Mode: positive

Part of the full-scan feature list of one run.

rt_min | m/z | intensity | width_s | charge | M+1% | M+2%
4.90 | 229.977 | 6.3e1 | 4 | - | - | -
4.90 | 545.122 | 5.0e1 | 4 | - | - | -
4.90 | 369.101 | 4.5e1 | 4 | - | - | -
4.90 | 359.116 | 3.9e1 | 3 | - | - | -
4.90 | 696.161 | 3.4e1 | 2 | - | - | -
4.91 | 350.009 | 1.4e2 | 5 | - | - | -
4.91 | 383.107 | 6.2e1 | 8 | - | - | -
4.91 | 251.187 | 5.6e1 | 7 | - | - | -
4.91 | 531.103 | 5.0e1 | 3 | - | - | -
4.92 | 436.180 | 7.5e1 | 4 | - | - | -
4.96 | 469.047 | 3.2e1 | 5 | - | - | -
4.96 | 550.018 | 3.1e1 | 3 | - | - | -
4.96 | 947.284 | 2.9e1 | 4 | - | - | -
4.96 | 379.038 | 8.7e1 | 5 | - | - | -
4.96 | 254.085 | 8.5e1 | 3 | - | - | -
4.96 | 132.047 | 6.0e1 | 4 | - | - | -
4.96 | 416.139 | 5.3e1 | 4 | - | - | -
4.97 | 436.024 | 1.4e2 | 8 | - | - | -
4.97 | 339.069 | 1.1e2 | 8 | - | - | -
4.97 | 209.068 | 6.0e1 | 5 | - | - | -
4.97 | 733.080 | 3.4e1 | 4 | - | - | -
4.98 | 365.044 | 1.2e2 | 9 | - | - | -
4.98 | 379.044 | 1.1e2 | 3 | - | - | -
4.98 | 736.087 | 1.0e2 | 3 | - | - | -
4.98 | 699.201 | 4.6e1 | 3 | - | - | -
4.98 | 890.095 | 4.1e1 | 3 | 1 | 48 | -
4.98 | 730.087 | 3.2e1 | 3 | - | - | -
4.98 | 1076.163 | 3.1e1 | 4 | - | - | -
4.98 | 355.071 | 3.0e1 | 3 | - | - | -
4.99 | 436.028 | 1.4e2 | 5 | - | - | -
4.99 | 394.001 | 6.8e1 | 5 | - | - | -
5.01 | 182.985 | 3.1e1 | 5 | - | - | -
5.02 | 154.987 | 3.7e1 | 4 | - | - | -
5.07 | 182.190 | 8.8e1 | 4 | - | - | -
5.07 | 111.985 | 3.8e1 | 8 | - | - | -
5.08 | 191.031 | 3.5e1 | 3 | - | - | -
5.09 | 154.992 | 3.7e1 | 13 | - | - | -
5.12 | 191.141 | 7.1e1 | 2 | - | - | -
5.12 | 133.101 | 5.5e1 | 5 | - | - | -
5.12 | 209.153 | 4.2e1 | 4 | - | - | -
